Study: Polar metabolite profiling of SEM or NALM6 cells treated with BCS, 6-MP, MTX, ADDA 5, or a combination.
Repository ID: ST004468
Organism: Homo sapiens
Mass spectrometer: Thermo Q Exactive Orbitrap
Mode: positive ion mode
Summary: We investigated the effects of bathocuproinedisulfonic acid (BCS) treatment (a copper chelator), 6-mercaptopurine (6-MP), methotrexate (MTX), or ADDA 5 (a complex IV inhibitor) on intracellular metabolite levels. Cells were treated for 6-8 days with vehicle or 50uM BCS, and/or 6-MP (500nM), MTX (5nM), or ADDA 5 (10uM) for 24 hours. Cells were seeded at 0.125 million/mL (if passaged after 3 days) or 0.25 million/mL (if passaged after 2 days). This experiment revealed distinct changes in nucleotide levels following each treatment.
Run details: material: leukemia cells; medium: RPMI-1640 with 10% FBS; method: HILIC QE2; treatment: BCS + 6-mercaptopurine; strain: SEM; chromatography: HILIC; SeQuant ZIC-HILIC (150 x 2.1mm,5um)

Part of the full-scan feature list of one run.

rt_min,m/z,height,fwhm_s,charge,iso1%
5.42,111.092,2.0e6,46,-,-
5.44,255.043,1.8e7,19,1,11
5.44,81.045,3.5e6,4,-,-
5.44,119.082,1.9e6,10,-,-
5.47,414.005,8.5e7,71,1,16
5.47,809.977,1.1e7,32,1,36
5.47,139.119,6.4e6,16,-,-
5.52,85.076,2.2e7,13,-,-
5.54,481.048,3.2e6,113,-,-
5.59,98.071,3.8e7,13,-,-
5.59,83.060,3.3e6,12,-,-
5.59,81.045,3.1e6,12,-,-
5.61,192.087,3.1e6,38,-,-
5.64,241.028,8.6e6,56,-,-
5.78,415.098,9.1e6,13,1,17
5.81,81.045,4.4e6,6,-,-
5.81,124.083,1.8e6,25,-,-
5.83,122.071,3.1e6,13,-,-
5.85,438.060,3.2e6,19,1,21
5.85,287.087,2.3e6,13,1,13
5.88,118.086,5.7e6,7,-,-
5.88,301.048,2.5e6,19,1,10
5.88,133.105,1.7e6,19,1,7
5.90,101.071,9.7e6,15,1,5
5.90,122.071,6.6e6,10,1,6
5.90,137.082,3.6e6,26,-,-
5.90,111.092,2.8e6,20,1,6
5.90,128.118,2.4e6,20,1,6
5.93,126.103,4.5e6,22,-,-
5.93,112.087,4.1e6,54,-,-
5.95,132.102,2.4e7,16,-,-
5.95,139.119,1.3e7,16,-,-
5.95,86.096,1.1e7,16,1,5
5.95,92.110,5.1e6,16,-,-
5.98,85.076,2.1e7,10,-,-
5.98,118.086,8.7e6,7,1,6
6.07,83.060,4.2e6,50,-,-
6.07,137.082,3.6e6,10,-,-
6.07,149.082,3.0e6,17,-,-
6.07,167.093,2.5e6,62,-,-
6.12,151.098,4.0e6,57,-,-
6.15,125.082,1.8e6,26,-,-
6.17,102.055,1.1e7,9,-,-
6.17,120.066,7.5e6,9,-,-
6.24,203.103,6.7e6,22,1,9
6.24,137.082,3.4e6,10,-,-
6.24,188.071,3.1e6,13,1,14
6.24,199.108,2.0e6,10,-,-
6.27,156.072,1.2e7,7,-,-
6.27,150.058,6.4e6,6,1,6
6.32,85.076,2.8e7,6,-,-
6.32,101.071,1.2e7,10,-,-
6.32,138.049,5.2e6,15,-,-
6.32,133.032,2.7e6,13,-,-
6.39,124.087,1.6e8,34,-,-
6.39,98.071,3.7e7,9,-,-
6.39,100.063,1.8e6,9,-,-
6.41,120.066,1.0e7,9,-,-
6.46,159.077,3.5e6,9,-,-
6.54,98.071,4.1e7,7,1,5
6.54,85.076,2.6e7,9,1,4
6.54,101.071,1.2e7,10,1,5
6.54,140.082,8.6e6,62,1,6
6.54,141.066,6.5e6,12,1,6
6.54,126.103,4.5e6,44,-,-
6.54,137.082,3.7e6,33,-,-
6.54,142.098,3.3e6,10,-,-
6.54,110.071,2.7e6,12,-,-
6.54,97.076,2.4e6,10,1,6
6.54,99.055,2.1e6,26,-,-
6.56,87.092,2.6e6,12,-,-
6.56,128.118,2.2e6,12,1,5
6.59,120.066,7.5e6,6,-,-
6.68,98.071,3.0e7,15,-,-
6.78,101.071,6.6e6,15,1,4
6.86,414.005,1.9e6,6,-,-
6.96,120.066,9.2e6,9,-,-
7.11,120.066,4.2e7,6,1,5
7.11,118.086,6.9e6,7,1,5
7.11,102.055,6.5e6,7,-,-
7.11,124.100,4.4e6,6,-,-
7.11,117.074,3.0e6,6,-,-
7.11,222.097,2.5e6,9,1,9
7.11,77.091,2.0e6,6,-,-
7.11,84.044,1.8e6,13,-,-
7.15,85.076,1.5e7,6,-,-
7.15,87.092,1.9e6,15,-,-
7.15,128.118,1.8e6,9,-,-
7.20,98.071,1.7e7,16,-,-
7.25,116.071,1.6e8,6,1,5
7.25,122.084,2.6e7,6,-,-
7.25,157.061,1.6e7,6,1,5
7.25,257.077,9.2e6,9,1,10
7.25,139.050,8.1e6,7,1,7
7.25,275.087,7.1e6,12,1,11
7.25,70.065,4.4e6,6,-,-
7.25,287.087,4.2e6,7,1,11
7.25,229.082,3.4e6,12,1,10
7.25,276.071,3.1e6,9,1,13
7.25,387.103,2.2e6,9,1,16
7.25,273.072,2.2e6,6,1,5
7.25,303.082,2.0e6,9,1,14
7.25,245.077,1.9e6,6,-,-
7.25,75.076,1.8e6,12,-,-
7.25,192.050,1.8e6,6,-,-
7.35,124.087,1.6e8,13,1,7
7.35,98.071,3.9e7,10,-,-
7.35,85.076,1.9e7,7,-,-
7.35,101.071,6.6e6,7,-,-
7.35,120.066,4.9e6,6,-,-
7.35,140.082,4.5e6,13,1,7
7.35,83.060,2.9e6,6,-,-
7.35,122.071,2.8e6,9,1,7
7.35,149.082,2.3e6,6,-,-
7.35,179.093,2.1e6,13,1,13
7.35,81.045,2.0e6,18,-,-
7.35,167.093,1.8e6,7,-,-
7.35,125.084,1.7e6,19,-,-
7.35,99.055,1.7e6,6,-,-
7.48,125.090,8.3e6,24,-,-
7.50,116.071,5.3e7,6,1,5
7.50,98.071,2.1e7,9,-,-
7.50,120.066,1.0e7,6,-,-
7.50,122.084,7.5e6,6,-,-
7.50,101.071,5.8e6,4,-,-
7.50,112.087,4.0e6,6,-,-
7.50,102.055,3.0e6,6,-,-
7.50,87.092,2.8e6,7,-,-
7.50,73.076,2.6e6,9,-,-
7.50,97.076,2.5e6,6,-,-
7.50,83.060,2.2e6,12,1,5
7.50,111.092,2.0e6,19,1,6
7.50,110.071,1.9e6,6,-,-
7.52,263.076,5.3e7,6,1,11
7.52,245.065,2.7e7,6,1,11
7.52,192.108,1.8e7,12,-,-
7.52,182.081,1.3e7,10,1,10
7.52,256.093,8.4e6,6,1,10
7.52,145.100,6.5e6,6,-,-
7.52,136.076,6.3e6,6,1,9
7.52,174.085,5.8e6,6,-,-
7.52,118.086,4.7e6,19,-,-
7.52,165.055,4.1e6,6,1,8
7.52,115.039,4.1e6,6,1,6
7.52,206.102,3.7e6,6,1,10
7.52,247.092,3.6e6,13,1,10
7.52,285.058,3.3e6,6,1,10
7.52,130.068,3.2e6,6,-,-
7.52,378.139,2.4e6,15,1,22
7.52,187.071,2.4e6,6,-,-
7.52,123.044,2.3e6,6,-,-
7.52,454.177,2.3e6,6,-,-
7.52,219.098,2.1e6,6,-,-
7.52,382.134,2.0e6,6,1,13
7.52,322.076,2.0e6,13,-,-
7.52,127.076,2.0e6,6,-,-
7.52,444.150,1.8e6,6,1,19
7.52,156.074,1.7e6,6,-,-
7.57,124.087,1.2e8,16,-,-
7.60,102.055,4.2e6,10,-,-
7.60,126.103,2.1e6,28,-,-
7.62,189.087,1.1e7,10,1,7
7.65,85.076,6.0e6,7,-,-
7.65,171.076,5.3e6,9,1,7
7.65,217.082,2.8e6,9,1,7
7.65,292.102,2.2e6,10,1,11
7.67,191.103,2.2e6,21,-,-
7.72,120.066,1.3e7,7,-,-
7.75,101.071,3.1e6,9,-,-
7.80,162.113,9.6e6,16,1,8
7.80,278.087,5.4e6,10,-,-
7.80,307.066,2.0e6,10,1,13
7.80,304.066,2.0e6,10,1,11
7.82,98.071,7.5e6,12,-,-
7.82,146.118,2.1e6,15,-,-
7.84,101.071,1.8e6,6,-,-
7.87,102.055,3.6e6,9,-,-
7.87,122.081,1.9e6,10,-,-
7.89,274.103,8.0e6,10,1,10
7.89,230.027,7.1e6,10,1,7
7.89,250.092,5.5e6,12,1,10
7.89,275.087,4.3e6,12,-,-
7.89,208.045,3.8e6,10,1,6
7.89,156.029,3.3e6,10,-,-
7.89,190.035,2.7e6,10,1,7
7.89,230.113,2.1e6,10,1,7
7.94,98.071,2.0e7,6,-,-
7.97,124.087,1.1e8,7,-,-
8.02,230.027,6.1e6,13,-,-
8.02,229.082,4.7e6,7,1,9
8.02,208.045,3.3e6,15,-,-
8.02,362.086,2.2e6,9,1,13
8.02,162.076,1.8e6,24,-,-
8.02,173.056,1.7e6,25,-,-
8.04,275.087,4.1e6,15,1,10
8.04,232.081,3.0e6,16,1,9
8.04,190.035,2.6e6,16,-,-
8.07,249.108,1.0e7,12,1,10
8.07,98.071,8.8e6,6,-,-
8.07,329.061,6.3e6,12,1,11
8.07,261.108,3.3e6,12,1,10
8.07,351.043,2.4e6,10,1,13
8.16,166.053,1.3e7,12,1,5
8.16,250.092,5.2e6,48,-,-
8.16,256.045,2.3e6,12,1,12
8.16,149.027,2.0e6,10,-,-
8.19,118.086,6.0e6,16,1,4
8.19,139.050,2.5e6,16,1,7
8.19,204.087,2.2e6,15,1,10
8.19,214.071,1.9e6,21,1,9
8.21,225.048,3.5e6,10,1,7
8.26,203.066,9.1e7,13,1,8
8.29,185.056,5.5e7,13,1,8
8.29,167.045,3.0e7,13,-,-
8.29,137.035,2.7e7,13,1,6
8.29,155.045,7.0e6,15,1,7
8.29,178.071,6.8e6,12,1,7
8.29,247.057,6.6e6,9,1,7
8.29,235.092,5.8e6,12,1,8
8.29,187.071,4.9e6,13,1,7
8.29,121.040,2.7e6,13,1,8
8.29,247.092,2.4e6,16,1,9
8.29,269.039,1.8e6,9,-,-
8.34,217.082,1.0e7,13,1,9
8.34,323.012,7.9e6,12,1,7
8.34,319.005,6.0e6,9,1,10
8.34,236.076,1.7e6,31,1,10
8.38,124.087,7.1e7,6,-,-
8.38,98.071,1.8e7,12,-,-
8.43,192.050,5.8e7,23,1,7
8.51,202.035,2.6e7,10,1,8
8.53,319.077,2.7e6,12,1,11
8.56,219.098,1.2e7,16,1,8
8.56,257.077,6.5e6,15,1,11
8.56,304.066,6.0e6,12,1,12
8.56,230.027,5.2e6,16,1,7
8.56,276.071,2.2e6,22,1,11
8.58,232.043,3.6e6,13,1,7
8.58,294.082,3.2e6,21,1,12
8.58,201.087,2.9e6,18,1,11
8.58,148.060,2.9e6,21,1,5
8.58,263.087,2.7e6,13,1,11
8.58,322.076,2.4e6,21,1,11
8.58,214.032,1.8e6,16,-,-
8.60,194.066,3.3e6,18,1,6
8.60,238.092,2.6e6,18,1,16
8.65,190.035,3.0e6,21,-,-
8.65,147.029,2.6e6,16,-,-
8.65,266.087,1.8e6,19,1,11
8.68,212.095,1.5e7,22,1,7
8.68,174.040,8.6e6,21,1,7
8.68,713.066,5.7e6,9,1,8
8.68,711.068,4.4e6,9,1,11
8.68,132.076,4.3e6,4,-,-
8.68,293.098,3.4e6,32,-,-
8.68,338.050,3.2e6,9,-,-
8.68,208.045,3.0e6,22,1,7
8.68,340.047,2.9e6,9,-,-
8.68,717.060,2.5e6,10,-,-
8.68,446.053,2.3e6,10,-,-
8.70,203.066,1.2e8,10,1,8
8.70,185.056,3.9e7,10,1,7
8.70,120.066,3.3e7,12,1,5
8.70,167.045,1.5e7,10,1,8
8.70,125.076,1.4e7,10,-,-
8.70,102.055,9.4e6,15,1,4
8.70,74.060,3.5e6,10,-,-
8.70,107.065,3.0e6,9,-,-
8.70,709.072,2.3e6,9,-,-
8.70,191.066,2.3e6,25,-,-
8.70,78.067,2.0e6,12,-,-
8.70,444.056,1.9e6,9,-,-
8.73,132.066,1.8e8,12,1,0
8.73,233.077,2.6e7,10,1,8
8.73,133.069,1.1e7,12,1,3
8.73,215.066,1.0e7,9,1,7
8.73,86.060,7.2e6,10,1,4
8.73,225.048,4.5e6,10,1,8
8.73,197.056,2.7e6,9,-,-
8.75,114.055,2.1e6,10,-,-
8.78,441.162,2.8e7,12,1,20
8.80,258.110,1.2e8,15,1,9
8.90,165.088,1.4e7,38,-,-
8.90,156.077,9.2e6,24,1,7
8.90,94.062,3.6e6,7,-,-
8.92,104.107,1.5e7,22,1,6
8.92,118.079,3.2e6,22,-,-
8.92,90.055,2.4e6,12,-,-
8.97,430.109,2.6e6,12,1,18
9.00,345.056,6.7e6,15,1,14
9.00,148.060,4.6e6,16,-,-
9.00,367.038,2.3e6,12,1,14
9.00,323.094,2.3e6,13,1,7
9.00,268.102,2.1e6,15,-,-
9.02,170.058,1.5e7,13,1,5
9.04,146.092,3.2e6,7,-,-
9.04,348.070,3.1e6,13,1,10
9.07,101.071,1.7e6,6,-,-
9.09,84.044,1.2e7,6,-,-
9.09,249.108,5.6e6,38,-,-
9.12,147.076,2.3e8,6,1,7
9.14,664.116,1.1e7,13,1,25
9.14,130.044,2.1e6,15,-,-
9.17,147.072,2.1e6,15,-,-
9.22,84.044,2.8e7,7,1,5
9.22,126.022,1.7e7,10,1,3
9.22,101.071,9.7e6,9,1,5
9.24,130.050,4.2e8,16,1,0
9.24,147.076,3.8e8,13,1,6
9.24,131.053,2.5e7,16,1,2
9.24,171.076,9.9e6,16,1,8
9.24,148.073,3.0e6,16,-,-
9.24,232.081,1.7e6,26,1,8
9.31,101.071,9.0e6,12,-,-
9.34,233.077,8.9e6,16,1,9
9.39,133.061,6.5e7,12,1,5
9.39,177.039,6.9e6,19,1,7
9.39,116.034,3.5e6,12,-,-
9.39,106.050,2.6e6,6,-,-
9.41,87.055,7.2e6,12,1,3
9.43,263.087,5.4e7,10,1,10
9.43,245.077,7.6e6,12,1,11
9.43,141.018,1.9e6,20,1,8
9.46,333.086,2.7e7,18,1,11
9.46,191.066,8.0e6,12,1,7
9.46,361.057,6.0e6,19,-,-
9.46,383.038,3.7e6,15,1,15
9.46,210.061,1.9e6,15,-,-
9.48,294.081,9.4e6,9,1,11
9.48,106.050,6.4e6,7,-,-
9.48,347.071,5.2e6,12,1,12
9.48,329.061,4.9e6,10,1,16
9.48,257.077,4.3e6,12,1,10
9.48,336.090,3.9e6,18,1,9
9.48,118.086,3.1e6,41,-,-
9.48,224.076,3.0e6,10,1,9
9.48,276.071,2.7e6,13,1,10
9.48,104.071,2.4e6,12,-,-
9.48,322.076,2.2e6,18,1,15
9.48,166.071,1.9e6,15,-,-
9.51,250.092,6.2e6,10,1,11
9.56,84.044,2.1e7,4,-,-
9.56,252.107,2.3e6,12,1,10
9.58,144.066,2.9e6,7,-,-
9.61,149.064,1.6e7,15,1,2
9.63,148.060,2.5e8,15,1,0
9.63,84.044,2.4e7,12,1,4
9.63,102.055,1.9e7,15,1,5
9.63,154.074,4.4e6,15,-,-
9.63,125.000,2.4e6,6,-,-
9.65,180.087,5.9e6,23,1,7
9.65,144.066,3.1e6,9,1,7
9.65,184.063,2.0e6,15,-,-
9.68,131.053,6.1e6,9,1,3
9.70,162.076,2.0e7,23,-,-
9.70,206.055,2.7e6,15,-,-
9.70,184.080,2.0e6,18,-,-
9.75,184.073,4.3e8,26,1,5
9.75,367.139,1.3e7,10,1,11
9.75,399.144,5.6e6,16,1,17
9.75,125.000,3.2e6,20,-,-
9.75,118.086,2.8e6,9,-,-
9.75,185.071,1.7e6,22,-,-
9.78,262.050,5.1e6,20,1,5
9.78,220.082,1.7e6,13,1,13
9.80,102.055,5.2e6,23,-,-
9.80,350.071,2.8e6,15,1,13
9.85,263.087,1.0e7,15,1,11
9.85,688.134,3.0e6,13,1,27
9.87,84.044,3.3e6,44,-,-
9.87,134.045,2.0e6,12,-,-
9.92,505.069,8.1e7,13,1,20
9.92,508.073,1.2e7,13,1,18
9.92,306.075,1.7e6,13,1,14
9.95,120.066,2.6e6,9,-,-
9.95,419.081,2.4e6,16,1,21
9.95,131.118,1.9e6,38,1,9
9.95,527.052,1.8e6,19,1,24
9.97,173.021,9.0e6,7,1,3
10.00,321.092,7.5e6,16,1,14
10.00,459.070,5.6e6,31,1,19
10.00,118.086,2.7e6,31,-,-
10.02,477.081,1.9e7,18,1,19
10.02,196.061,3.8e6,16,1,10
10.02,329.061,2.2e6,20,1,15
10.04,275.087,4.6e6,38,1,11
10.09,250.092,1.0e7,15,1,9
10.14,428.036,3.0e6,16,1,11
10.19,230.066,2.5e6,18,-,-
10.24,166.071,3.0e8,18,1,6
10.24,120.066,1.0e7,20,1,5
10.24,320.108,4.9e6,15,1,11
10.26,102.055,4.1e6,35,-,-
10.26,608.089,3.8e6,13,1,21
10.26,204.087,1.8e6,18,-,-
10.34,293.097,1.2e7,15,1,10
10.36,402.087,4.6e6,6,-,-
10.36,322.076,2.6e6,23,-,-
10.36,231.097,2.4e6,16,-,-
10.36,294.082,2.1e6,40,-,-
